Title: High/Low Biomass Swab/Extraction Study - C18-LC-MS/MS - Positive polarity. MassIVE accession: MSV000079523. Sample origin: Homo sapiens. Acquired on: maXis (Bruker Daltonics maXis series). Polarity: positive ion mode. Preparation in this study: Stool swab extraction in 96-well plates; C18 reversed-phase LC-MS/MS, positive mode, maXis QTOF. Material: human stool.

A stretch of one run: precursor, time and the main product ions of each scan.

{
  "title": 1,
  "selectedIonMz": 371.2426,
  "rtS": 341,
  "peak_list": {"105.032": 25, "107.090": 19, "123.121": 21, "125.099": 25, "127.112": 25, "128.113": 21, "149.059": 92, "150.022": 22, "151.045": 21, "157.088": 21, "159.115": 21, "177.129": 21, "191.065": 20, "195.104": 21, "199.112": 21, "243.213": 22, "261.231": 20, "282.073": 21, "286.147": 20, "297.241": 25, "312.121": 20, "314.268": 20, "319.204": 22, "341.214": 20, "353.265": 20, "355.220": 33, "369.293": 20, "371.243": 100}
}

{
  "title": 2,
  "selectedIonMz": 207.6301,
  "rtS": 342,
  "peak_list": {"105.035": 100, "109.104": 20, "124.048": 19, "133.100": 18, "149.004": 16, "149.098": 34, "160.992": 44, "163.077": 20, "163.151": 18, "164.115": 18, "167.042": 17, "167.134": 24, "168.110": 16, "169.106": 21, "178.109": 38, "179.004": 36, "186.112": 16, "189.165": 19, "191.129": 18, "195.046": 60, "195.118": 36, "196.123": 49, "197.012": 58, "202.012": 16, "203.062": 20, "204.053": 53, "204.114": 20, "205.128": 30}
}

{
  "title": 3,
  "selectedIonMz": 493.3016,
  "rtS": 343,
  "peak_list": {"105.034": 17, "149.059": 23, "175.160": 9, "195.048": 12, "249.049": 9, "253.043": 9, "285.061": 9, "293.211": 12, "326.163": 13, "327.242": 13, "334.093": 100, "334.160": 24, "335.100": 26, "335.169": 47, "335.676": 35, "336.250": 12, "337.105": 9, "337.207": 12, "340.131": 10, "350.688": 9, "355.212": 25, "371.086": 19, "373.227": 35, "390.250": 9, "397.197": 9, "475.111": 22, "491.253": 9, "491.296": 21}
}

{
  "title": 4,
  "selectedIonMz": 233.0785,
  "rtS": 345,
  "peak_list": {"87.048": 22, "105.033": 13, "109.044": 15, "109.147": 15, "119.087": 11, "134.037": 12, "135.118": 12, "137.056": 13, "143.086": 11, "159.093": 20, "163.146": 14, "170.996": 15, "172.096": 17, "174.104": 12, "186.109": 13, "188.089": 12, "192.066": 14, "200.106": 12, "201.097": 13, "209.066": 12, "210.105": 11, "210.143": 13, "213.041": 12, "213.116": 12, "220.112": 17, "221.111": 16, "223.108": 25, "233.080": 100}
}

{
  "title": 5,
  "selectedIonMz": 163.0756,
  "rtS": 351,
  "peak_list": {"83.086": 10, "105.034": 9, "106.038": 12, "110.977": 15, "119.051": 16, "119.985": 13, "133.066": 13, "137.105": 10, "139.997": 9, "143.999": 7, "145.098": 6, "163.077": 100}
}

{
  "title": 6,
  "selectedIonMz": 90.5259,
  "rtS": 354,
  "peak_list": {"79.017": 100, "79.032": 48, "80.159": 22, "82.226": 46, "84.166": 31, "88.023": 59, "90.526": 50}
}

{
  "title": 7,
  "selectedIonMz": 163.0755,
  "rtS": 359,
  "peak_list": {"85.961": 27, "91.052": 34, "93.988": 44, "105.035": 100, "107.070": 25, "121.078": 35, "126.100": 34, "163.078": 78}
}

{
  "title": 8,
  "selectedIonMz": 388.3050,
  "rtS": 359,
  "peak_list": {"88.080": 9, "95.047": 10, "95.086": 9, "97.103": 10, "99.082": 9, "102.055": 9, "111.113": 9, "114.058": 14, "117.086": 16, "118.049": 13, "125.135": 11, "149.064": 18, "162.086": 9, "163.076": 10, "216.116": 10, "217.067": 9, "224.118": 10, "230.087": 9, "232.147": 11, "282.277": 14, "283.186": 10, "296.135": 10, "324.300": 16, "343.295": 9, "347.122": 9, "351.251": 10, "371.303": 13, "388.308": 100}
}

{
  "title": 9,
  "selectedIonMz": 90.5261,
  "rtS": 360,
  "peak_list": {"79.018": 100, "79.322": 34, "82.022": 68, "82.433": 21, "88.022": 69}
}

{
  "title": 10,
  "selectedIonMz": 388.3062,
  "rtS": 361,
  "peak_list": {"83.088": 15, "100.040": 12, "102.055": 19, "108.089": 15, "110.107": 14, "137.100": 14, "149.130": 13, "155.143": 14, "158.086": 23, "175.150": 22, "187.114": 12, "205.092": 13, "237.115": 19, "245.120": 17, "260.170": 13, "264.269": 15, "294.280": 17, "301.214": 12, "323.283": 13, "326.261": 14, "340.277": 16, "340.846": 15, "347.215": 19, "366.199": 13, "366.659": 13, "370.224": 14, "379.260": 14, "388.306": 100}
}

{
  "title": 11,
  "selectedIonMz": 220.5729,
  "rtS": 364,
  "peak_list": {"95.084": 9, "105.035": 100, "106.038": 22, "116.998": 7, "145.127": 9, "150.135": 7, "150.986": 8, "154.994": 7, "160.992": 17, "179.002": 46, "186.109": 10, "187.120": 10, "191.025": 12, "196.969": 10, "197.012": 47, "198.011": 6, "200.053": 10, "207.059": 6, "208.788": 7, "208.882": 7, "209.026": 6, "209.065": 58, "210.065": 10, "212.180": 8, "215.022": 21, "218.017": 7, "218.072": 20, "219.066": 8}
}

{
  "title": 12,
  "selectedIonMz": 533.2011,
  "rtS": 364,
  "peak_list": {"105.033": 27, "106.042": 4, "107.090": 6, "125.057": 4, "143.155": 4, "145.115": 4, "149.061": 3, "160.993": 5, "163.077": 18, "164.078": 6, "171.104": 4, "177.121": 4, "261.109": 8, "265.135": 3, "281.756": 4, "301.124": 4, "319.045": 4, "362.127": 100, "363.128": 14, "365.133": 4, "479.853": 3, "503.138": 26, "504.140": 12, "505.143": 4, "507.120": 4, "531.289": 3, "531.307": 4, "531.358": 7}
}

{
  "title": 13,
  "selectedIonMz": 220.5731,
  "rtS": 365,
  "peak_list": {"95.088": 29, "97.107": 19, "103.990": 15, "105.032": 100, "107.037": 11, "134.992": 10, "141.121": 13, "147.114": 13, "160.991": 34, "164.982": 15, "165.138": 18, "177.070": 20, "178.999": 28, "186.112": 18, "195.009": 10, "195.106": 11, "196.118": 14, "197.012": 37, "203.186": 11, "208.018": 8, "209.068": 63, "210.149": 11, "215.020": 15, "216.020": 15, "217.085": 15, "218.073": 11, "219.040": 15}
}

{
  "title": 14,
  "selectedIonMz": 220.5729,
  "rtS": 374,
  "peak_list": {"87.047": 6, "102.045": 5, "105.034": 100, "106.036": 17, "112.992": 5, "116.999": 8, "119.102": 7, "137.142": 6, "145.062": 6, "160.993": 47, "161.100": 5, "161.996": 8, "163.074": 24, "164.082": 7, "168.995": 8, "179.003": 33, "180.003": 6, "197.013": 24, "200.058": 7, "207.010": 5, "207.967": 6, "209.066": 83, "209.153": 8, "210.069": 15, "215.023": 24, "215.103": 6, "216.020": 8, "218.071": 38}
}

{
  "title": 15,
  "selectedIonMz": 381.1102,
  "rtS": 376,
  "peak_list": {"83.088": 17, "91.056": 15, "95.084": 12, "109.100": 16, "133.091": 11, "137.097": 20, "149.132": 14, "159.120": 15, "161.134": 12, "169.034": 19, "169.101": 12, "179.103": 12, "201.159": 14, "221.149": 14, "295.195": 12, "309.171": 16, "319.122": 16, "326.329": 13, "329.198": 15, "337.328": 12, "341.215": 13, "349.200": 17, "355.211": 18, "359.249": 15, "363.300": 15, "374.220": 13, "379.279": 12, "381.110": 100}
}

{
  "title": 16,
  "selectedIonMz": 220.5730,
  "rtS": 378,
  "peak_list": {"83.083": 9, "105.034": 100, "106.035": 22, "148.953": 14, "160.992": 35, "161.095": 9, "163.076": 27, "164.082": 8, "165.099": 8, "176.095": 9, "179.000": 32, "180.003": 22, "191.007": 8, "197.014": 32, "198.017": 8, "202.057": 9, "205.090": 11, "205.129": 9, "205.976": 11, "209.032": 9, "209.065": 87, "210.074": 17, "215.022": 22, "215.208": 10, "216.026": 9, "217.070": 8, "218.066": 25, "218.819": 9}
}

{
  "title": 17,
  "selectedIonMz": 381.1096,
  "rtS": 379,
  "peak_list": {"89.062": 37, "91.056": 28, "107.086": 37, "133.085": 27, "149.052": 35, "151.093": 28, "163.072": 25, "169.166": 36, "171.010": 25, "171.137": 30, "187.095": 25, "204.077": 34, "221.226": 28, "243.104": 27, "256.190": 38, "260.209": 25, "282.284": 25, "334.275": 25, "338.238": 29, "341.214": 36, "342.210": 30, "353.332": 25, "359.225": 60, "363.313": 68, "364.300": 25, "379.161": 35, "379.229": 28, "381.110": 100}
}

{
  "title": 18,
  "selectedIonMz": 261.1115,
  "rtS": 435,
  "peak_list": {"98.050": 8, "117.071": 13, "157.076": 9, "173.009": 7, "173.064": 7, "187.076": 9, "201.098": 6, "201.162": 5, "202.119": 6, "206.784": 3, "207.070": 9, "217.141": 8, "220.127": 6, "227.162": 9, "227.186": 6, "243.154": 6, "244.175": 4, "261.114": 100}
}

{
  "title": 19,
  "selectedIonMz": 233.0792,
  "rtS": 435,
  "peak_list": {"87.047": 6, "144.080": 5, "150.169": 4, "157.086": 7, "158.086": 3, "172.099": 21, "172.129": 7, "173.099": 6, "191.120": 6, "192.105": 4, "198.137": 6, "205.016": 5, "216.134": 4, "218.144": 9, "231.168": 3, "233.079": 100}
}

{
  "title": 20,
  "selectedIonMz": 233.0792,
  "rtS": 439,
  "peak_list": {"113.132": 11, "113.988": 10, "148.100": 7, "158.076": 8, "161.825": 1, "172.095": 20, "172.139": 3, "173.100": 10, "173.129": 9, "179.124": 9, "183.213": 3, "199.070": 9, "213.113": 8, "219.143": 10, "233.078": 100}
}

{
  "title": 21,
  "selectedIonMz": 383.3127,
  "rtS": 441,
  "peak_list": {"95.053": 4, "111.081": 4, "118.093": 5, "119.089": 3, "127.108": 4, "135.075": 4, "145.100": 4, "151.154": 4, "159.105": 5, "170.152": 4, "172.134": 4, "174.970": 3, "177.123": 4, "197.111": 3, "219.072": 3, "225.185": 3, "229.210": 3, "245.064": 3, "247.166": 3, "265.103": 4, "278.249": 4, "293.285": 4, "338.341": 4, "340.695": 4, "345.198": 4, "365.297": 3, "381.339": 7, "383.312": 100}
}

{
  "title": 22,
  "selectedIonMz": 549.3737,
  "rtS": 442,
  "peak_list": {"99.117": 3, "131.071": 3, "157.117": 3, "186.117": 3, "216.139": 3, "219.210": 5, "225.104": 4, "235.214": 3, "270.033": 3, "302.215": 3, "309.209": 3, "319.182": 3, "335.197": 3, "337.103": 9, "338.115": 4, "381.183": 4, "381.707": 3, "411.266": 3, "437.979": 3, "449.272": 3, "461.372": 3, "474.367": 3, "511.358": 3, "528.512": 3, "530.426": 3, "546.401": 4, "547.363": 6, "549.375": 100}
}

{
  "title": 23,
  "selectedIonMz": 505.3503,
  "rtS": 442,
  "peak_list": {"98.073": 5, "149.098": 4, "156.070": 4, "173.103": 5, "187.144": 4, "197.052": 4, "197.102": 5, "199.092": 3, "201.108": 7, "210.122": 4, "227.156": 4, "273.185": 4, "291.201": 4, "301.244": 3, "303.207": 5, "336.233": 4, "365.198": 4, "406.246": 5, "425.306": 4, "426.365": 4, "457.502": 4, "466.332": 4, "489.373": 4, "490.375": 6, "502.385": 6, "503.331": 8, "503.398": 5, "505.351": 100}
}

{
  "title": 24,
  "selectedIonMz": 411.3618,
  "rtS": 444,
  "peak_list": {"85.910": 19, "86.098": 19, "95.083": 22, "99.082": 21, "105.071": 26, "108.088": 20, "121.063": 38, "128.169": 20, "131.088": 19, "135.119": 19, "159.114": 26, "161.134": 25, "171.117": 21, "177.165": 26, "203.183": 19, "210.146": 19, "213.179": 26, "227.129": 43, "231.217": 19, "245.230": 20, "256.221": 19, "268.122": 20, "279.225": 19, "353.315": 35, "383.365": 24, "393.349": 44, "394.355": 26, "411.360": 100}
}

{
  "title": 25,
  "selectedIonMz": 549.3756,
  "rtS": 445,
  "peak_list": {"152.109": 4, "155.066": 6, "171.080": 4, "183.135": 4, "189.110": 4, "197.122": 4, "209.121": 4, "215.150": 4, "218.190": 4, "263.161": 3, "291.215": 4, "293.203": 4, "300.834": 4, "327.231": 3, "335.283": 4, "337.108": 13, "421.227": 7, "447.286": 4, "489.315": 5, "492.434": 4, "511.339": 4, "514.389": 4, "529.473": 4, "546.402": 11, "547.322": 4, "547.369": 9, "547.406": 9, "549.375": 100}
}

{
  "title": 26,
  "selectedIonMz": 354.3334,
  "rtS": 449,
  "peak_list": {"95.089": 59, "97.102": 44, "99.059": 34, "109.101": 57, "111.078": 42, "135.120": 31, "147.114": 42, "153.089": 30, "157.129": 36, "161.134": 44, "163.079": 32, "163.151": 29, "167.146": 34, "207.210": 29, "211.174": 29, "212.202": 64, "228.169": 29, "228.195": 55, "259.237": 29, "265.252": 32, "307.188": 31, "313.293": 34, "319.295": 91, "331.303": 77, "333.312": 29, "336.329": 100, "337.318": 57, "338.339": 43}
}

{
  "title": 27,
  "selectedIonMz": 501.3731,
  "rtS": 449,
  "peak_list": {"95.090": 8, "121.069": 7, "121.098": 11, "138.147": 7, "147.080": 8, "149.064": 8, "153.099": 10, "165.093": 7, "177.168": 8, "183.100": 7, "185.090": 8, "186.097": 8, "231.164": 8, "235.139": 7, "245.140": 11, "263.164": 7, "274.271": 8, "311.261": 9, "315.185": 19, "315.216": 8, "413.321": 9, "480.833": 7, "483.373": 23, "485.366": 8, "499.357": 15, "499.363": 10, "499.380": 14, "501.371": 100}
}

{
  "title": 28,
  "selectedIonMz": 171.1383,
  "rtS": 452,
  "peak_list": {"87.045": 23, "87.064": 29, "97.099": 15, "101.065": 27, "153.952": 19, "171.140": 100}
}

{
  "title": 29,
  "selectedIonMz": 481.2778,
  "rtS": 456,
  "peak_list": {"85.105": 10, "95.057": 10, "138.094": 10, "147.049": 10, "162.048": 10, "203.135": 11, "219.178": 15, "221.111": 12, "275.223": 12, "279.123": 10, "285.191": 10, "289.224": 10, "307.210": 14, "345.247": 11, "365.134": 10, "401.380": 10, "411.356": 13, "433.342": 10, "443.318": 10, "443.350": 13, "444.365": 16, "461.364": 22, "464.315": 10, "465.383": 12, "466.389": 10, "478.356": 12, "479.320": 14, "481.280": 100}
}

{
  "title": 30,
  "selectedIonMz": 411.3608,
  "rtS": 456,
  "peak_list": {"109.103": 41, "121.068": 36, "122.106": 32, "135.115": 46, "147.124": 39, "154.089": 50, "155.090": 37, "157.099": 39, "165.043": 35, "170.113": 33, "173.132": 33, "199.191": 38, "227.173": 32, "253.197": 41, "263.232": 54, "277.153": 33, "281.233": 36, "291.195": 32, "297.278": 32, "327.271": 39, "353.676": 34, "383.364": 41, "393.351": 69, "394.350": 35, "395.369": 92, "409.345": 52, "409.411": 45, "411.365": 100}
}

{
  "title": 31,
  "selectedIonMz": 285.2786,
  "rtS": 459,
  "peak_list": {"111.123": 26, "115.081": 30, "120.085": 28, "131.107": 33, "141.166": 45, "143.108": 32, "165.025": 32, "165.089": 25, "187.168": 22, "191.180": 26, "192.979": 26, "193.082": 27, "195.167": 31, "203.101": 15, "211.089": 22, "215.059": 19, "217.079": 25, "225.182": 30, "227.135": 37, "240.143": 27, "259.091": 19, "259.155": 25, "266.247": 29, "267.195": 24, "267.221": 29, "283.156": 26, "283.228": 82, "285.283": 100}
}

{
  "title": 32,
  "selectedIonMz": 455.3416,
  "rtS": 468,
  "peak_list": {"111.083": 8, "133.088": 10, "149.134": 9, "150.144": 11, "155.113": 10, "159.118": 12, "161.093": 8, "176.058": 8, "183.131": 13, "191.152": 10, "198.134": 8, "221.013": 11, "244.215": 9, "257.182": 10, "357.237": 17, "410.332": 9, "413.350": 9, "416.294": 14, "419.335": 13, "421.371": 9, "437.337": 28, "438.344": 12, "438.416": 10, "439.358": 13, "440.368": 12, "453.288": 17, "453.338": 23, "455.339": 100}
}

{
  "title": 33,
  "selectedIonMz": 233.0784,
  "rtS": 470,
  "peak_list": {"87.043": 23, "117.069": 6, "117.151": 12, "120.934": 8, "130.089": 9, "152.082": 11, "171.790": 7, "172.095": 44, "172.821": 2, "173.099": 9, "174.093": 10, "177.052": 9, "183.119": 3, "184.853": 6, "186.133": 15, "191.128": 12, "215.121": 7, "215.193": 9, "216.177": 2, "231.137": 4, "233.080": 100}
}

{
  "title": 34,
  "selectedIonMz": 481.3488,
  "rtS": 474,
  "peak_list": {"85.103": 13, "97.100": 11, "125.061": 14, "137.139": 14, "165.089": 11, "171.100": 13, "173.116": 16, "175.076": 12, "186.112": 14, "189.118": 11, "195.101": 12, "221.122": 15, "243.209": 13, "262.297": 14, "265.258": 15, "295.191": 12, "298.253": 13, "307.181": 12, "323.201": 13, "382.146": 14, "383.359": 13, "411.355": 11, "443.348": 11, "463.383": 13, "465.348": 13, "465.392": 13, "479.334": 35, "481.346": 100}
}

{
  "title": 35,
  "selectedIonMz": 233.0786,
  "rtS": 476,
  "peak_list": {"86.094": 13, "158.932": 12, "171.951": 7, "172.096": 48, "172.126": 10, "172.855": 6, "173.098": 11, "174.942": 10, "175.086": 9, "186.101": 7, "190.118": 12, "191.152": 8, "233.078": 100}
}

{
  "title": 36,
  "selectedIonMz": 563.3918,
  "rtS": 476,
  "peak_list": {"95.086": 10, "97.103": 10, "124.053": 10, "124.085": 11, "143.104": 9, "165.089": 10, "207.103": 28, "207.135": 100, "208.138": 16, "233.113": 9, "247.243": 30, "248.248": 10, "249.146": 14, "251.127": 21, "252.126": 9, "265.252": 52, "266.150": 17, "266.257": 9, "267.158": 32, "283.263": 36, "309.280": 22, "395.239": 9, "409.251": 9, "483.367": 16, "529.500": 9, "548.422": 10, "561.413": 22, "563.391": 58}
}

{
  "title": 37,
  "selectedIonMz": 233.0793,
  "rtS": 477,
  "peak_list": {"87.043": 13, "88.050": 14, "121.033": 20, "125.910": 6, "148.040": 17, "158.084": 10, "172.096": 56, "173.098": 17, "173.184": 3, "174.073": 14, "174.096": 17, "175.097": 21, "176.101": 3, "181.200": 16, "188.155": 11, "189.138": 12, "190.101": 14, "190.126": 8, "192.966": 15, "205.138": 11, "218.091": 13, "233.079": 100}
}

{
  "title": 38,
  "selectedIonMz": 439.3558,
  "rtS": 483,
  "peak_list": {"109.107": 36, "121.100": 30, "121.116": 51, "123.119": 30, "125.099": 31, "133.105": 27, "139.847": 28, "145.103": 34, "165.135": 33, "170.157": 33, "177.160": 35, "181.117": 27, "191.146": 55, "191.235": 31, "193.195": 27, "199.154": 28, "217.192": 27, "233.154": 45, "243.210": 29, "295.250": 29, "311.272": 36, "313.246": 27, "328.265": 31, "337.295": 29, "421.348": 80, "437.319": 52, "437.443": 34, "439.352": 100}
}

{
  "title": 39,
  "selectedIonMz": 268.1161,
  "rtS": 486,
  "peak_list": {"86.067": 29, "94.082": 43, "101.063": 23, "126.055": 43, "128.126": 14, "151.152": 48, "172.098": 80, "181.032": 33, "186.112": 100, "187.111": 35, "194.080": 18, "208.087": 36, "226.156": 24, "229.210": 36, "233.191": 47, "249.146": 30, "251.139": 39, "251.161": 29, "268.115": 99}
}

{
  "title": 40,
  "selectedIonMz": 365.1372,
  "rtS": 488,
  "peak_list": {"81.071": 3, "85.105": 3, "101.097": 2, "111.117": 7, "126.004": 3, "135.115": 3, "149.028": 3, "151.155": 3, "159.117": 5, "165.161": 3, "168.187": 3, "187.155": 7, "195.184": 3, "213.160": 3, "227.171": 2, "241.190": 4, "253.229": 3, "262.117": 3, "269.234": 3, "271.267": 2, "279.239": 3, "299.267": 3, "299.859": 3, "325.224": 3, "337.051": 3, "363.266": 3, "363.320": 3, "365.137": 100}
}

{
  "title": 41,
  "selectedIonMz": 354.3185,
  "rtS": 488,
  "peak_list": {"81.013": 44, "85.103": 50, "97.103": 49, "99.060": 60, "111.063": 45, "114.079": 55, "122.104": 47, "125.133": 50, "129.080": 46, "136.122": 43, "137.128": 41, "140.070": 42, "149.964": 44, "153.163": 38, "185.153": 62, "235.242": 41, "279.239": 38, "310.343": 50, "313.290": 50, "314.299": 42, "319.300": 38, "322.755": 48, "331.268": 61, "331.302": 81, "332.305": 48, "338.322": 63, "350.353": 43, "354.317": 100}
}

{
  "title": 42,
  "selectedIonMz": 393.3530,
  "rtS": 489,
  "peak_list": {"81.069": 19, "89.062": 26, "95.085": 31, "97.102": 24, "107.086": 33, "119.081": 21, "127.151": 20, "133.099": 20, "139.146": 20, "145.106": 41, "146.101": 19, "147.121": 43, "149.027": 25, "149.129": 18, "159.119": 29, "161.141": 19, "173.132": 27, "187.143": 19, "201.160": 42, "208.213": 20, "211.144": 19, "215.182": 20, "229.189": 32, "237.170": 19, "257.212": 21, "260.257": 23, "375.398": 22, "393.356": 100}
}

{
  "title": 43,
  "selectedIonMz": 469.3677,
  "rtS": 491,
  "peak_list": {"82.082": 67, "83.086": 45, "95.087": 52, "135.092": 50, "135.117": 47, "147.115": 41, "152.151": 43, "158.074": 40, "159.113": 42, "185.133": 40, "189.166": 51, "202.170": 45, "203.180": 89, "213.099": 41, "236.213": 42, "284.248": 48, "285.221": 45, "320.228": 41, "325.253": 41, "350.304": 43, "427.342": 73, "428.347": 48, "430.357": 44, "437.397": 42, "452.375": 60, "467.311": 95, "467.354": 59, "469.369": 100}
}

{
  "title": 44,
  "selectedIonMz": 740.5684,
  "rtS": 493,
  "peak_list": {"91.066": 35, "119.081": 35, "133.087": 44, "175.132": 46, "199.137": 31, "227.168": 32, "260.242": 46, "261.233": 44, "277.229": 40, "301.247": 57, "311.298": 100, "327.224": 32, "336.219": 36, "338.267": 37, "364.322": 33, "379.361": 34, "384.221": 31, "427.319": 35, "441.369": 32, "485.243": 34, "560.505": 66, "711.507": 32, "722.562": 88, "723.566": 44, "724.562": 43, "737.498": 75, "737.511": 51, "738.498": 33}
}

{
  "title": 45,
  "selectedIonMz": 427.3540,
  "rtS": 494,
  "peak_list": {"95.088": 20, "109.101": 15, "119.087": 39, "121.074": 14, "121.096": 14, "139.112": 15, "147.115": 14, "152.109": 17, "153.110": 20, "161.138": 15, "163.146": 14, "197.139": 17, "233.149": 17, "235.172": 15, "270.195": 22, "283.205": 16, "283.240": 20, "364.299": 17, "383.369": 17, "394.365": 15, "399.369": 18, "407.323": 14, "408.359": 19, "409.353": 38, "411.363": 21, "425.339": 25, "425.442": 18, "427.352": 100}
}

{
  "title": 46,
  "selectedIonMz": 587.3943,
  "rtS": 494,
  "peak_list": {"119.091": 26, "127.145": 22, "147.081": 20, "164.079": 22, "205.203": 22, "229.162": 25, "243.110": 22, "250.151": 24, "255.024": 21, "255.207": 24, "303.298": 22, "333.262": 23, "368.134": 24, "383.371": 24, "411.367": 43, "411.408": 23, "412.373": 32, "425.344": 44, "431.261": 24, "473.329": 21, "507.387": 21, "540.685": 22, "541.388": 23, "567.371": 23, "584.947": 21, "585.396": 38, "585.437": 50, "587.398": 100}
}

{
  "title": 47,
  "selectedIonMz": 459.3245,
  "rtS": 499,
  "peak_list": {"95.084": 17, "105.069": 12, "109.104": 12, "110.105": 15, "133.091": 13, "151.079": 13, "153.093": 15, "155.103": 11, "161.105": 11, "165.132": 11, "173.128": 13, "185.137": 13, "187.114": 16, "193.128": 12, "199.132": 14, "243.222": 18, "253.185": 13, "324.314": 11, "329.201": 14, "353.126": 14, "388.351": 12, "412.376": 13, "439.356": 16, "441.379": 12, "444.306": 12, "456.376": 12, "457.360": 21, "459.323": 100}
}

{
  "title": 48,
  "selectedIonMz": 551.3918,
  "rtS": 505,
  "peak_list": {"101.097": 8, "129.103": 7, "139.086": 6, "160.072": 6, "173.135": 6, "175.097": 6, "177.097": 6, "187.147": 9, "188.108": 7, "199.148": 7, "211.095": 10, "218.164": 7, "221.114": 6, "228.137": 8, "264.269": 6, "269.135": 7, "275.167": 7, "375.190": 7, "422.360": 6, "452.283": 7, "452.350": 7, "531.987": 7, "534.377": 7, "543.866": 7, "549.379": 33, "549.461": 7, "549.686": 7, "551.390": 100}
}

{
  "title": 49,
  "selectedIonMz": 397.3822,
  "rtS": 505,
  "peak_list": {"85.101": 30, "90.004": 28, "95.047": 52, "95.083": 57, "98.106": 29, "112.122": 32, "122.104": 26, "123.135": 26, "133.098": 26, "135.114": 76, "137.133": 34, "145.108": 25, "147.116": 54, "150.136": 27, "161.142": 25, "165.171": 29, "177.163": 26, "186.144": 26, "189.165": 32, "213.122": 25, "227.131": 29, "265.252": 25, "266.260": 30, "356.343": 25, "395.362": 44, "395.378": 25, "395.393": 39, "397.383": 100}
}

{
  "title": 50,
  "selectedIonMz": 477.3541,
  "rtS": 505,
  "peak_list": {"85.103": 10, "95.088": 12, "123.118": 13, "131.082": 12, "151.147": 9, "175.110": 9, "181.045": 9, "189.162": 11, "207.110": 9, "211.095": 10, "220.104": 13, "226.165": 10, "255.198": 10, "257.225": 10, "263.048": 8, "273.070": 12, "277.322": 12, "303.235": 10, "317.217": 11, "361.258": 9, "401.213": 12, "430.254": 10, "437.335": 9, "438.362": 12, "461.389": 9, "463.501": 9, "474.814": 11, "477.356": 100}
}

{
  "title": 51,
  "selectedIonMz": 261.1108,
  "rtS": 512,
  "peak_list": {"95.084": 11, "124.088": 9, "133.102": 11, "150.969": 18, "156.809": 6, "183.146": 8, "186.112": 8, "190.063": 9, "199.143": 7, "227.168": 11, "228.177": 12, "237.891": 9, "255.100": 2, "259.123": 6, "261.115": 100}
}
